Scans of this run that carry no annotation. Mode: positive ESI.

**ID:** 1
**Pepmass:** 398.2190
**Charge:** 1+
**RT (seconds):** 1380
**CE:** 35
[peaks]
153.0635;14
217.0674;8
233.1446;14
236.0133;16
237.1064;21
237.9018;11
254.1279;16
274.1870;19
277.9861;18
300.3292;10
305.3204;11
308.3043;67
339.2369;14
342.2745;14
355.2314;52
359.3482;28
365.2831;28
366.3877;51
367.3698;19
380.1765;100
382.1696;23
383.1451;45
//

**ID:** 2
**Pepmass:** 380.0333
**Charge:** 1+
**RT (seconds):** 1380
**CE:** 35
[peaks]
311.9170;100
//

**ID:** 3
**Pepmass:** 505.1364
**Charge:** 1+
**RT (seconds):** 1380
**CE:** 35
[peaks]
165.1396;64
179.0854;100
189.1823;11
231.1223;6
273.1487;6
291.1328;5
309.2265;2
327.2305;3
342.1057;10
342.9739;37
367.0363;4
408.9889;3
451.1133;9
469.1016;37
487.0781;50
//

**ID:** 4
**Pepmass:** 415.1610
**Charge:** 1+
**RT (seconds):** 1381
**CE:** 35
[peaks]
204.2067;18
241.1950;25
246.0031;22
255.2811;45
273.2593;92
274.3407;13
279.1382;11
283.1378;13
291.1858;23
327.2064;22
344.3607;23
346.2909;13
347.0638;12
369.0986;16
371.4506;29
382.2811;11
383.3654;23
396.3592;100
396.9950;74
397.8320;25
402.2129;14
406.3483;52
//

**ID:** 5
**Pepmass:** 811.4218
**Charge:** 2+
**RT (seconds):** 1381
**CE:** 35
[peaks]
308.3759;3
666.2761;15
680.2189;49
681.0679;14
722.7482;16
723.5028;6
728.0380;7
736.8195;100
737.4772;40
788.5137;22
793.6664;14
802.1555;4
995.5117;4
1065.5068;4
1066.4679;8
1067.4741;2
1164.5491;9
1165.5457;18
1166.6355;5
1221.6115;2
1222.5177;10
1223.5527;3
//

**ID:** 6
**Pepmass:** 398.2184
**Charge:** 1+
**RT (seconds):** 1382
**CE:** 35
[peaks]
160.0105;56
196.1781;58
226.1385;43
277.0741;80
286.1835;66
291.2418;27
292.1539;48
294.0096;26
312.9307;47
321.0244;46
329.2746;25
334.3591;33
338.1764;59
338.9470;100
339.9929;47
341.2918;54
353.1573;28
366.2588;36
370.4244;38
376.0395;35
380.0112;37
389.9779;43
//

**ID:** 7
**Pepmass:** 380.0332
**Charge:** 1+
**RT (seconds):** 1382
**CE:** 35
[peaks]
311.9101;100
//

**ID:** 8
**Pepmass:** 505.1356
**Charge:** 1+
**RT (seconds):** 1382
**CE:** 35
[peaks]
165.0812;62
179.0375;100
189.0928;11
231.0961;6
273.1779;8
291.1280;6
323.2789;2
327.0258;2
342.3198;7
342.9687;36
366.6699;4
408.7380;3
451.0603;7
468.9737;44
487.0639;58
//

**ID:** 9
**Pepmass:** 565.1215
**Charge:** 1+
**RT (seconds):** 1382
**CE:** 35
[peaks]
317.1292;100
547.0561;3
//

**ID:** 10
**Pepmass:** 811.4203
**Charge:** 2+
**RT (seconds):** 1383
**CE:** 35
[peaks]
666.2360;8
666.9372;3
680.2397;38
680.9843;13
722.9847;13
728.2347;4
736.9279;100
737.8940;3
788.3535;17
789.0565;5
793.7283;6
802.1953;4
994.4543;2
995.4654;2
1065.4768;4
1066.5946;6
1164.5378;6
1165.5520;14
1166.4543;5
1221.5416;2
1222.4983;8
1223.5303;3
//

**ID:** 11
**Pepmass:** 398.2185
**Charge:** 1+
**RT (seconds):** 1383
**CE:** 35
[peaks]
202.1814;8
228.2063;19
236.1405;41
245.0938;9
265.2469;10
272.0451;20
281.0992;7
292.2594;10
298.2520;16
306.7413;24
317.3303;8
321.0249;13
323.2914;9
328.9716;9
333.1893;19
355.1165;12
357.3634;19
366.0575;12
367.2618;51
368.2513;10
380.2900;100
389.4481;31
//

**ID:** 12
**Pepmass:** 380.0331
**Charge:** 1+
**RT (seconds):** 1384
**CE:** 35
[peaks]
311.9262;100
//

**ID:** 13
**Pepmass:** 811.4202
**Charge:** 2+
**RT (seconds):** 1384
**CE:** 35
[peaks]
308.3744;3
666.2728;10
666.9442;4
679.8362;7
680.5137;53
722.7767;13
723.5890;6
728.0731;5
736.7784;100
737.5633;34
788.5527;19
793.6053;13
802.2104;4
995.4622;4
1065.5032;5
1066.4480;6
1164.5977;10
1165.5138;17
1166.4812;5
1221.4641;3
1222.5031;7
1359.5306;4
//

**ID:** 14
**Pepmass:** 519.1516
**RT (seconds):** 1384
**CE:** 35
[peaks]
179.1332;96
203.2288;21
233.1693;9
245.2078;13
287.1381;27
311.1677;9
337.2800;14
338.1841;8
339.1433;31
343.1573;9
357.2266;45
365.2822;11
375.4036;9
458.4492;29
465.3619;8
472.8890;13
483.1302;52
487.2865;9
501.0806;100
503.1114;10
509.5498;11
510.3867;17
//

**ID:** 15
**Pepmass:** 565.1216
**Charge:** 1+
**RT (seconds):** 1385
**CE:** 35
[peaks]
317.1226;100
547.0856;3
//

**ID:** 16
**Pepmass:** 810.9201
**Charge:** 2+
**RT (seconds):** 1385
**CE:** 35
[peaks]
308.0854;3
456.1965;3
665.7892;10
666.4576;8
679.7941;27
680.4403;23
722.6150;14
727.7936;6
736.5365;100
737.3969;14
788.1131;20
789.0386;2
792.6988;3
793.4867;9
994.4075;5
1065.5117;8
1066.4556;4
1164.4569;16
1165.4546;11
1166.5929;3
1221.4740;8
1222.5850;5
//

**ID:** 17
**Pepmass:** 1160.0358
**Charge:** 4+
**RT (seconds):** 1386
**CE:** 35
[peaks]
1099.3776;10
1103.8643;17
1116.0410;6
1123.2012;11
1124.7534;16
1127.5758;21
1131.9065;33
1135.8247;6
1395.8495;9
1414.6515;9
1427.7932;7
1433.5402;22
1443.0048;8
1453.1500;7
1459.7771;10
1465.5333;24
1471.1077;62
1471.8236;100
1503.1976;19
1503.9988;7
1508.4290;6
1509.1537;71
//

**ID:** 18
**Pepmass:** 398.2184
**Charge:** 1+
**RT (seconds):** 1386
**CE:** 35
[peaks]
200.2427;49
272.0273;27
272.7593;28
277.2896;100
295.8851;13
304.8204;21
306.7478;9
310.2628;15
312.0671;10
316.2350;27
318.2112;9
335.3131;48
336.0625;21
341.2823;10
354.1601;41
362.7862;12
364.2504;6
366.3597;94
370.3653;43
380.2267;45
381.3377;10
384.1249;19
//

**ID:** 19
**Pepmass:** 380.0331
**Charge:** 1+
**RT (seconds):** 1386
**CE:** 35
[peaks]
311.9374;100
//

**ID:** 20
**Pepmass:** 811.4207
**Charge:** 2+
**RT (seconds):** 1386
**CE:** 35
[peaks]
308.1989;3
666.2444;11
666.9806;5
680.4087;50
681.4026;6
723.0006;13
728.0215;6
736.4503;19
737.0922;100
788.3276;15
789.0698;9
793.5684;6
794.6455;2
995.4372;3
1065.3613;4
1066.4612;7
1067.4510;2
1164.4945;8
1165.4745;16
1166.4803;4
1221.5557;2
1222.5646;9
//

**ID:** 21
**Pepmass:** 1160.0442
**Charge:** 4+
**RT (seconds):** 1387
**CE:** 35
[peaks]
1092.4376;5
1099.1218;10
1103.8448;16
1122.7607;12
1124.8643;8
1127.3665;17
1131.8008;53
1395.1954;5
1414.7308;11
1427.6495;11
1431.3411;8
1433.3009;40
1452.5505;6
1465.2461;13
1465.9248;9
1470.8346;76
1471.6018;100
1496.8823;6
1502.7162;19
1503.7367;7
1508.6111;80
1509.5543;10
//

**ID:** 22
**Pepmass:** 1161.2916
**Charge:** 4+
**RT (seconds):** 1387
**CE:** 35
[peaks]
1103.9470;10
1120.8112;4
1123.6108;5
1125.1990;4
1127.9185;16
1132.3074;16
1395.9318;5
1415.5569;7
1427.7150;5
1428.3486;3
1433.6705;15
1452.9595;3
1454.6307;3
1465.3304;9
1466.5656;7
1470.7917;4
1471.9659;100
1503.0868;5
1503.8429;9
1508.8135;14
1509.4308;28
1510.2009;6
//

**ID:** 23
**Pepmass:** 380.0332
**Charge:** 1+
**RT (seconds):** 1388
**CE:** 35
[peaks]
311.9425;100
//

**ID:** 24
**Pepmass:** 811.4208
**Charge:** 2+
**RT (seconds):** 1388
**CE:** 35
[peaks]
666.2483;16
666.9470;6
680.2238;52
681.0037;17
722.7408;11
723.6147;4
728.1533;6
736.7586;100
737.4780;33
788.5707;26
793.3136;8
794.1017;6
994.4550;4
995.4333;4
1065.4354;5
1066.3953;7
1067.4961;3
1164.5082;9
1165.4708;20
1166.5173;7
1221.5203;4
1222.5171;9
//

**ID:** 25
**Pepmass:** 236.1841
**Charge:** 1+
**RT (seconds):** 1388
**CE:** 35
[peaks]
86.0853;100
121.1606;4
138.1603;6
//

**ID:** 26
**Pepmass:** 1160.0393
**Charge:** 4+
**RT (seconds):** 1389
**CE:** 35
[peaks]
1078.0820;6
1099.4183;5
1103.5408;8
1120.5696;9
1123.1661;8
1127.2490;27
1131.7310;33
1395.1338;5
1414.2802;9
1427.1779;9
1427.9095;4
1433.2496;25
1452.3405;4
1458.7791;4
1465.0228;23
1465.9846;5
1470.6805;15
1471.5646;100
1496.9971;7
1502.6039;17
1508.7063;49
1509.5461;5
//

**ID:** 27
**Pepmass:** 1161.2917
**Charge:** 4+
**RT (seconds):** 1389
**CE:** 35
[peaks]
1096.8007;7
1099.8170;9
1103.7896;15
1104.4272;11
1120.9391;8
1125.2700;19
1127.8778;17
1132.1877;38
1414.8679;7
1415.6886;14
1427.8517;13
1433.5739;26
1434.3569;11
1437.3260;6
1459.8124;11
1465.9420;22
1471.2867;44
1472.1329;100
1497.6876;7
1503.5472;9
1509.1036;50
1509.7484;37
//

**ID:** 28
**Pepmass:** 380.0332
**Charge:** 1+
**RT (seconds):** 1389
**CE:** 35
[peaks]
311.9242;100
//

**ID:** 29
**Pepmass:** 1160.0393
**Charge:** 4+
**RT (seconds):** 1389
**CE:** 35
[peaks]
1086.1562;8
1103.3409;23
1115.7258;9
1122.6260;9
1124.2798;15
1126.9899;41
1131.2086;56
1131.9160;11
1357.1366;8
1408.3698;8
1414.0938;9
1421.1991;10
1432.4911;55
1452.0974;14
1458.6420;19
1464.5692;15
1465.3619;21
1470.3536;38
1471.0446;100
1502.0575;21
1508.0133;65
1508.7041;15
//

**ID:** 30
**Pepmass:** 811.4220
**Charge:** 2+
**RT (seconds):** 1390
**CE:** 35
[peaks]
666.4095;16
679.7546;8
680.5103;44
722.8433;10
728.0599;5
736.9088;100
738.0037;3
788.3077;12
789.0054;7
793.6227;8
802.1185;4
995.4850;3
1065.3779;2
1066.4008;7
1164.6562;6
1165.5487;14
1166.5104;3
1222.4951;6
1223.5730;3
//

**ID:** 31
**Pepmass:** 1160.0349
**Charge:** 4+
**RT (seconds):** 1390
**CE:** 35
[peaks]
1103.8748;8
1115.7701;8
1120.5117;12
1123.0316;16
1124.8253;14
1127.2181;32
1131.5909;24
1132.2860;10
1389.7087;10
1421.8876;8
1427.6808;13
1433.0498;35
1452.1183;13
1458.9525;10
1465.7688;12
1470.9712;93
1471.6210;100
1475.4464;13
1502.7686;15
1508.1500;25
1508.7762;53
1509.4719;29
//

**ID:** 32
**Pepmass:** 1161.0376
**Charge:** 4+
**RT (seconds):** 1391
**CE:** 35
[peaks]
1066.4266;9
1071.0837;10
1090.0437;8
1099.4021;9
1103.9849;25
1118.7990;6
1123.1086;7
1123.7770;7
1125.1338;15
1127.2118;16
1127.9957;11
1132.1472;33
1415.1298;24
1427.6851;13
1433.4960;26
1465.8811;26
1470.9908;24
1471.8328;100
1502.7167;13
1503.3668;17
1509.1005;80
1510.0521;8
//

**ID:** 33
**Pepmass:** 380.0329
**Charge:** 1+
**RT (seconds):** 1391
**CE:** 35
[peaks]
311.9301;100
//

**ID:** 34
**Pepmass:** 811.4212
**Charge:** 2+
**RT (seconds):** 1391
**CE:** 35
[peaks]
308.2347;2
666.1800;13
680.2359;55
680.9682;14
722.7913;12
723.4924;4
728.0369;7
736.7827;100
737.4609;30
788.5373;25
793.2530;4
793.9424;8
802.1208;4
995.4849;4
1065.4651;5
1066.4780;7
1164.4932;9
1165.4534;18
1166.6150;6
1221.5756;3
1222.5371;8
1223.6331;4
//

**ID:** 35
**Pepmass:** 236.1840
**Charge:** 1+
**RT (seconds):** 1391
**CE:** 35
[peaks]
86.0837;100
138.1338;2
166.1823;2
//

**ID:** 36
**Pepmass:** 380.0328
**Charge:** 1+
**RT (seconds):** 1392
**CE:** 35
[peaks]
311.9464;100
//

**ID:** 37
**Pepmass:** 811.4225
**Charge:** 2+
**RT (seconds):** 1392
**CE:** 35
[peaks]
666.2316;11
666.9190;7
680.2438;54
681.0070;16
722.9048;11
723.5309;3
728.0215;5
736.7969;100
737.4535;34
788.2655;15
789.0276;9
793.2349;4
793.8665;8
802.2277;4
995.4702;4
1065.4023;5
1066.4381;6
1067.4998;3
1164.5016;7
1165.5167;16
1166.5212;5
1222.4629;8
//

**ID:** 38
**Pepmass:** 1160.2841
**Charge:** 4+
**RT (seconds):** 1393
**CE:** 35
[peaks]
1068.6172;7
1075.2305;8
1087.8577;7
1103.9689;9
1120.6648;7
1123.1478;14
1124.6536;9
1127.4889;15
1131.5452;24
1132.2682;14
1395.5380;18
1415.1591;8
1427.2772;12
1433.1871;25
1459.5336;9
1465.4034;14
1471.0691;100
1471.9199;85
1487.5763;10
1503.2010;9
1508.4869;49
1509.1920;29
//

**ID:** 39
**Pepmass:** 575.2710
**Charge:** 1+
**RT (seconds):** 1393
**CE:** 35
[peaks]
187.0804;15
245.0171;15
347.2003;74
363.3361;16
365.0168;26
374.8917;16
393.0571;62
395.0834;39
413.0744;99
441.2675;15
472.5098;15
494.9352;15
522.7114;19
525.2902;16
532.0551;15
539.0082;45
553.9996;34
557.0129;100
558.6096;20
560.1483;22
565.2182;17
566.3204;18
//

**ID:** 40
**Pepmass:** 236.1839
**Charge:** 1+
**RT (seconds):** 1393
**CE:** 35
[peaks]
86.0724;100
87.0585;55
166.1993;3
//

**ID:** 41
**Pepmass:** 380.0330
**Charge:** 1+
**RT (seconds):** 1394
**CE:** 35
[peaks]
311.9803;100
//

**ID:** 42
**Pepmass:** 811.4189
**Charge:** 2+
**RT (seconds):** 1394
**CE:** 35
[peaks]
666.2363;13
666.9127;4
679.8333;10
680.4484;46
722.7690;10
723.5511;6
728.1706;9
736.7902;100
737.4721;34
788.5035;28
793.6474;11
794.5190;3
802.0816;4
994.3840;3
995.3867;3
1065.3861;5
1066.5325;8
1164.3909;7
1165.4926;20
1166.4639;5
1221.5146;3
1222.5485;8
//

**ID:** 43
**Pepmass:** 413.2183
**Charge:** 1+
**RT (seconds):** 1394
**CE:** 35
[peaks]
187.0624;11
201.0909;8
225.2054;11
233.2131;27
240.2217;7
251.1977;40
293.1511;8
301.1534;19
307.8094;13
309.3544;20
313.1735;8
314.1682;7
343.6768;57
344.8988;100
355.0561;6
357.3511;11
372.7047;16
377.4205;17
382.1484;7
394.3468;70
395.1836;70
396.2809;34
//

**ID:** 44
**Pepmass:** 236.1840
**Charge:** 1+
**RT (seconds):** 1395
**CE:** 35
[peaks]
86.1134;100
166.1461;3
//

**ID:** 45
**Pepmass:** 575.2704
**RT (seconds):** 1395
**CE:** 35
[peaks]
231.1477;24
233.1589;15
322.1378;13
347.1237;17
368.3749;12
374.3652;14
393.2168;37
411.4072;17
413.1747;25
460.7091;13
482.3190;17
484.9449;12
488.4773;14
501.5627;15
503.4783;11
510.7416;19
531.2346;14
556.6624;53
557.3703;100
558.4808;17
560.2070;11
563.7582;15
//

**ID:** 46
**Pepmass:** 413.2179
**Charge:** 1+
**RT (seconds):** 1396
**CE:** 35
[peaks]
192.2106;8
233.1712;7
237.2988;6
256.7997;10
290.2734;9
298.1083;7
301.1429;20
306.1277;10
309.0775;7
317.2551;7
331.6926;6
337.2215;8
343.6729;12
344.8929;35
349.2828;9
353.1052;19
379.3100;10
381.1073;43
393.9384;10
395.3092;100
396.4411;8
404.8205;19
//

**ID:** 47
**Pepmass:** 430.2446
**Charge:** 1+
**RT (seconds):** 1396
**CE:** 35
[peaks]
145.1022;2
167.1944;2
187.2336;22
205.1295;8
215.2484;6
233.0851;100
268.0110;5
393.8062;3
//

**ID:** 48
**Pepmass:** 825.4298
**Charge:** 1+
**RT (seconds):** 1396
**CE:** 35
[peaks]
367.1729;27
379.1597;46
380.2724;28
442.4722;24
492.3271;20
508.1915;33
577.1742;29
663.3552;36
667.0178;85
674.1558;35
691.2068;37
695.4471;76
697.4681;39
728.7430;100
751.3188;54
779.2123;38
780.6492;41
781.3680;39
793.2515;37
797.4063;84
807.1909;45
808.0933;65
//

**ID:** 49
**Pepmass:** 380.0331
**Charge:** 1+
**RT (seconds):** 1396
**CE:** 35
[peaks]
311.9472;100
//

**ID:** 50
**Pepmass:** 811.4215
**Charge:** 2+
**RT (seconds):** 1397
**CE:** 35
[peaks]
666.5335;15
680.2473;52
681.0053;18
722.9512;15
728.1080;7
736.4186;22
737.0504;100
738.0082;3
780.5212;3
788.5560;25
793.6081;7
802.1016;5
994.3954;3
995.3311;3
1065.2604;3
1066.4600;8
1164.5061;8
1165.4438;18
1166.5117;6
1221.5067;3
1222.5408;6
1359.4523;3
//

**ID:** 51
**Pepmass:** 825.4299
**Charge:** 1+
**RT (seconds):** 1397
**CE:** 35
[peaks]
292.2816;18
407.4263;23
417.2484;19
529.4705;38
536.8848;70
557.1564;36
559.1269;34
617.8137;26
645.4189;18
685.5593;72
686.8646;31
697.4902;26
699.0228;27
720.8672;20
745.4761;54
750.9590;54
752.1763;100
784.5999;70
797.3255;32
807.4732;34
808.3223;18
810.4721;49
//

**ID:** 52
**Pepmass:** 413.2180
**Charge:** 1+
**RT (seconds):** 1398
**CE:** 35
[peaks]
193.1843;11
211.0752;7
227.1247;11
227.8915;7
237.9161;6
251.1682;10
292.9160;27
322.1810;8
344.8033;34
352.9097;8
355.3681;7
367.1480;21
369.2217;43
371.3908;9
377.2642;7
380.9997;41
381.9590;23
390.8744;17
392.7713;6
395.3629;100
403.6660;27
404.8273;9
//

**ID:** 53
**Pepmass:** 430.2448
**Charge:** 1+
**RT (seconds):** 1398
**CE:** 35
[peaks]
145.0895;3
159.2083;9
167.1027;3
187.2319;23
205.1391;8
215.1753;6
233.0913;100
250.0000;2
268.0886;6
393.9200;8
394.7380;27
//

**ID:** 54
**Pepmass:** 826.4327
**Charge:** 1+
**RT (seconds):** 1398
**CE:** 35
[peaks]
421.3891;13
431.4198;12
560.1769;19
666.3469;33
673.5385;19
681.7551;84
696.4077;19
712.9019;15
734.6962;20
735.6422;20
743.8088;16
744.9013;37
752.3799;88
753.0326;22
758.2068;15
779.7485;15
785.1914;53
794.3835;29
802.5620;20
803.7230;28
808.6286;100
809.6053;43
//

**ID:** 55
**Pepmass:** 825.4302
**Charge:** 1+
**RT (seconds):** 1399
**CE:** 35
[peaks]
325.3271;14
332.1755;34
413.3257;19
471.1238;32
521.4667;34
525.2841;14
527.3885;47
557.3130;50
574.9045;19
633.3044;17
645.3871;29
650.9844;100
653.4274;23
663.2521;13
685.8286;80
789.4799;84
792.9348;23
797.5732;16
803.2646;56
807.5544;59
808.2448;24
809.1653;36
//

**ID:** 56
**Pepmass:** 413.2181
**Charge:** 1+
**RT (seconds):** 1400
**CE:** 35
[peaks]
141.0507;12
170.0769;12
177.1619;10
207.2478;17
249.1901;17
271.0501;23
303.2993;10
313.8848;17
331.2762;19
340.2822;7
345.2565;13
368.7474;7
377.1931;63
381.3046;66
382.3473;10
384.8759;18
387.9734;9
394.4160;24
395.4127;100
396.4562;10
397.8306;32
403.9252;16
//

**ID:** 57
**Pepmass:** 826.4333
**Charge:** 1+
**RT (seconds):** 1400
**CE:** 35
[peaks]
336.0256;9
402.4914;7
626.5536;11
664.4372;8
695.9740;16
729.6297;8
731.0312;15
744.4772;19
745.6279;14
752.4202;54
760.3441;15
779.9301;19
785.3115;40
785.9746;8
786.6185;11
790.1970;15
794.5866;26
798.5247;15
803.8146;8
808.4658;100
809.5433;41
817.6006;8
//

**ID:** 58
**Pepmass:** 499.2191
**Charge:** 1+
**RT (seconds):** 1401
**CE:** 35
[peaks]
159.1721;7
173.0855;10
187.2184;19
205.1622;28
213.0841;7
215.2543;9
231.0449;23
233.1762;95
249.0398;46
251.0656;97
293.3520;3
307.2483;4
340.8858;4
377.1720;12
423.2480;4
435.2561;13
445.1410;6
453.1166;10
463.0172;68
480.4995;11
481.1429;100
482.2971;4
//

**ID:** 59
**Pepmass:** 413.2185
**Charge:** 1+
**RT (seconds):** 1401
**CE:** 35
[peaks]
162.9701;19
189.0753;20
205.1139;26
212.2289;19
242.2692;34
250.9447;68
261.0565;43
279.2237;62
285.1255;73
317.2583;41
323.1294;38
337.2883;39
349.1780;45
353.8708;69
368.0530;37
369.0971;70
381.1969;68
382.3156;72
385.8067;94
394.4731;34
395.2241;91
399.3091;100
//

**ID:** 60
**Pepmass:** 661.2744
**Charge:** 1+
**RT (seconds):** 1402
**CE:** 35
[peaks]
375.1684;26
377.1519;13
437.1657;23
455.1876;10
466.8967;13
469.3105;9
471.4714;17
498.2092;13
504.2841;10
561.8658;18
563.1532;20
568.8818;14
599.6450;9
603.0608;11
623.2704;9
624.9922;35
629.3127;12
631.0002;13
642.4473;25
643.2606;100
650.0790;38
651.4744;18
//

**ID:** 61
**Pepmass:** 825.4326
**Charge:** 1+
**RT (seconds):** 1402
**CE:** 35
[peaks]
307.2220;26
391.1152;61
502.3469;65
559.3436;32
563.3209;32
571.4070;59
597.5011;17
626.6668;50
642.0743;21
645.7781;92
660.4407;38
701.6182;52
720.0049;56
738.5408;19
741.4980;28
751.5027;44
764.4204;38
766.6983;26
781.3395;100
782.3639;25
807.1092;40
808.4715;53
//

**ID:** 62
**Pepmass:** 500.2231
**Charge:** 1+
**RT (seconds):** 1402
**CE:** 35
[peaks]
174.0670;18
187.1772;9
216.2446;18
231.1210;10
232.1884;6
233.2460;28
234.2569;36
249.0852;20
250.2602;7
251.0667;36
252.1447;51
300.2461;25
318.0752;49
326.3214;9
333.2639;8
417.7728;6
445.9254;17
454.2961;7
464.1321;93
467.9743;9
482.1151;100
483.3559;7
//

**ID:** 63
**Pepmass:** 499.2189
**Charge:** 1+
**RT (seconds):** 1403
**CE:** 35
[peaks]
145.0853;6
159.0365;4
163.1725;9
187.0815;8
205.1509;24
212.8647;5
231.1120;23
233.1181;87
249.0398;37
250.9796;100
318.2226;6
319.3427;6
332.2845;6
337.0574;13
387.2888;4
419.3344;7
422.4119;5
444.7719;12
453.0916;4
463.2799;49
467.8526;7
481.1029;73
//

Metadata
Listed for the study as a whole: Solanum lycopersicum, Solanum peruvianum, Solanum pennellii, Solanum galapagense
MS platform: LTQ-FT (Thermo Fisher Scientific)
Sample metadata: cultivar: LA1777; tissue: fruit; organism: Solanum habrochaites
Study: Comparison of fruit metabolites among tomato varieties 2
